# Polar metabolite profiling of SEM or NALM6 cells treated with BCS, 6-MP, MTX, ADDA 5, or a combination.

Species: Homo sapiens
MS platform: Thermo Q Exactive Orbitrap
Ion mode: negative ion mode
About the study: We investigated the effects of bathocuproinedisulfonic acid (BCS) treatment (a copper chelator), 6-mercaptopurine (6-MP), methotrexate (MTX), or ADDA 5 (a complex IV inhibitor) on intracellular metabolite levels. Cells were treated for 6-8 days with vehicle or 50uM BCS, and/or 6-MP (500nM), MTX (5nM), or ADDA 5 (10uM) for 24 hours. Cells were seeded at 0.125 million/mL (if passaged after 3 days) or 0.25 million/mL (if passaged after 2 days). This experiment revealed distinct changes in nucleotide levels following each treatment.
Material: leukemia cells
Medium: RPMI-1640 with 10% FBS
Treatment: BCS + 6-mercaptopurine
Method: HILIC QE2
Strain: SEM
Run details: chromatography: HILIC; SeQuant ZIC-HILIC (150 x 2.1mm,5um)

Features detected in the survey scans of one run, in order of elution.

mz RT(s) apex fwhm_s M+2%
102.028 614 5.1e5 20 -
387.058 614 1.7e5 4 -
89.024 615 2.5e6 20 -
166.045 615 1.1e6 22 -
191.011 615 7.4e5 9 -
382.966 615 5.4e5 25 -
146.984 615 5.0e5 9 -
347.042 615 4.8e5 25 -
613.143 615 4.2e5 10 -
128.982 615 3.9e5 9 -
155.001 615 3.2e5 9 -
584.125 615 3.0e5 14 -
543.034 615 2.9e5 10 -
381.543 615 2.6e5 10 -
186.954 615 2.2e5 16 -
346.047 615 2.1e5 7 -
243.026 615 2.1e5 16 -
263.017 615 2.1e5 16 -
317.050 615 1.8e5 15 -
442.055 615 1.7e5 12 -
365.054 616 4.9e5 18 -
361.018 617 1.1e6 11 2
379.029 617 6.2e5 10 -
168.992 617 4.8e5 13 -
87.006 617 4.5e5 6 -
251.018 617 3.3e5 20 -
258.038 617 2.7e5 9 -
341.975 617 2.4e5 13 -
601.071 617 2.2e5 14 -
342.076 617 1.9e5 19 -
75.009 618 2.6e6 6 -
411.048 618 1.0e6 19 -
227.962 618 9.9e5 22 -
161.010 618 5.6e5 70 -
303.036 618 4.3e5 18 -
209.020 618 2.7e5 7 -
174.014 618 2.3e5 20 -
426.007 618 2.3e5 15 -
185.113 618 1.7e5 7 -
341.073 620 1.3e6 19 -
89.013 620 5.8e5 12 -
512.090 620 5.6e5 18 -
86.001 620 5.4e5 15 -
361.040 620 4.1e5 17 -
113.007 620 2.6e5 19 -
157.015 620 2.5e5 16 -
566.114 620 2.3e5 22 -
423.079 620 1.9e5 12 -
131.000 621 1.7e6 19 -
425.004 621 1.2e6 22 -
131.025 621 9.9e5 19 -
423.040 621 9.7e5 17 -
617.033 621 8.8e5 13 12
103.004 621 6.9e5 32 -
217.017 621 6.3e5 23 -
428.950 621 5.9e5 19 -
520.991 621 3.7e5 14 -
167.046 621 3.1e5 18 -
299.039 621 3.0e5 18 -
199.171 621 2.6e5 10 -
276.987 621 1.9e5 4 -
443.014 622 1.0e6 19 11
193.025 623 1.7e6 20 -
384.051 623 1.6e6 18 -
183.972 623 1.5e6 23 -
147.037 623 1.0e6 20 -
599.020 623 7.0e5 12 -
73.029 623 6.7e5 23 -
635.043 623 5.7e5 12 -
281.028 623 5.6e5 18 -
343.029 623 5.6e5 18 -
405.029 623 5.5e5 19 -
147.078 623 4.9e5 7 -
530.100 623 4.7e5 13 -
155.000 623 3.1e5 10 -
100.988 623 2.8e5 20 -
193.036 623 2.7e5 16 -
558.097 623 2.3e5 14 -
428.057 624 2.4e6 19 -
465.089 624 4.7e5 26 -
105.020 624 2.7e6 66 -
366.068 624 1.5e6 24 -
112.014 624 1.4e6 18 -
441.050 624 8.9e5 16 -
217.036 624 5.3e5 47 -
86.033 624 4.6e5 20 -
208.047 624 4.4e5 25 -
461.025 624 2.6e5 13 -
502.981 624 2.2e5 22 -
258.062 624 1.8e5 15 -
172.026 624 1.8e5 6 -
147.026 625 6.8e5 6 -
216.052 625 3.4e5 12 -
151.052 625 1.9e5 13 -
504.009 627 2.8e5 12 -
294.083 627 1.4e6 29 -
193.063 627 1.7e5 13 -
539.068 627 1.7e5 10 -
377.014 627 1.6e5 9 -
417.053 628 8.1e5 11 -
368.009 628 4.6e5 14 -
129.016 628 3.6e5 10 -
276.073 628 3.0e5 19 -
615.017 628 2.8e5 7 -
147.079 628 2.6e5 9 -
633.028 628 2.1e5 9 -
122.026 628 2.0e5 13 -
176.057 628 1.8e5 15 -
191.093 628 1.8e5 7 -
421.024 630 3.0e5 17 -
289.068 630 2.2e5 14 -
424.042 630 2.3e6 13 -
440.998 630 8.6e5 11 -
233.012 630 3.4e5 12 -
422.989 630 3.2e5 10 -
155.001 630 2.4e5 7 -
234.062 630 2.2e5 25 -
399.042 631 9.1e5 14 -
166.016 631 4.9e5 15 -
140.037 631 4.1e5 15 -
406.032 632 2.4e6 13 -
437.019 633 1.6e6 12 -
184.026 633 1.0e6 13 -
170.047 633 5.6e5 18 -
72.993 633 5.0e5 10 -
119.000 633 4.4e5 25 -
73.029 633 3.1e5 12 -
574.091 633 3.1e5 15 -
325.078 633 2.5e5 11 -
205.000 633 2.3e5 37 -
631.012 633 1.7e5 10 -
228.997 634 1.1e6 16 -
596.073 634 2.4e5 15 -
520.004 634 2.1e5 10 -
201.005 634 9.5e5 18 -
189.022 634 4.7e5 12 -
351.094 634 2.8e5 54 -
456.993 634 2.7e5 12 -
260.041 634 2.0e5 15 -
424.027 636 1.7e6 12 -
438.983 636 5.7e5 10 -
459.001 636 3.7e5 14 -
438.022 636 2.2e5 12 -
152.037 636 2.1e5 23 -
453.994 637 4.0e5 10 -
190.073 637 4.2e5 29 -
232.047 637 2.0e5 19 -
382.063 638 3.1e5 4 -
154.982 639 3.3e5 19 -
155.001 639 2.8e5 9 -
261.109 639 1.8e5 9 -
467.045 640 1.9e5 11 -
323.062 643 8.3e5 17 -
259.022 643 6.8e5 13 -
302.052 643 2.5e6 24 -
333.060 643 8.5e5 12 -
580.956 645 2.8e5 22 -
407.083 645 2.2e5 24 -
379.966 646 3.5e5 22 -
578.961 646 1.8e6 22 -
335.976 646 3.9e5 24 12
395.063 646 2.9e5 10 -
116.984 646 1.8e5 40 -
125.026 648 3.9e5 15 -
198.987 648 2.6e5 16 -
369.032 648 2.5e5 12 -
361.023 649 7.8e5 9 -
360.026 649 2.0e5 9 -
292.068 649 2.0e5 14 -
161.047 649 2.1e6 13 -
392.016 649 1.4e6 20 -
362.006 649 9.1e5 9 -
394.032 649 8.4e5 12 -
349.023 649 8.3e5 13 -
376.021 649 7.3e5 12 -
579.964 649 4.7e5 22 -
365.054 649 4.7e5 9 -
141.021 649 3.2e5 24 -
348.026 649 2.4e5 11 -
321.027 649 2.1e5 18 -
337.042 649 1.8e5 19 -
396.972 649 1.6e5 12 -
453.089 651 3.2e5 16 -
333.028 651 2.5e5 10 -
203.001 651 2.2e5 13 -
183.042 651 2.1e5 16 -
193.036 651 2.0e5 12 -
243.063 652 1.1e6 13 -
476.048 652 2.0e5 12 -
445.054 652 6.9e5 10 7
319.012 652 6.9e5 9 -
100.040 652 5.2e5 95 -
350.073 652 3.7e5 18 -
236.042 652 2.7e5 9 -
181.061 652 2.4e5 13 -
242.055 653 2.5e5 12 -
273.073 654 2.8e6 12 2
96.970 654 1.4e6 40 -
322.078 654 2.4e5 18 -
168.992 654 2.1e5 12 -
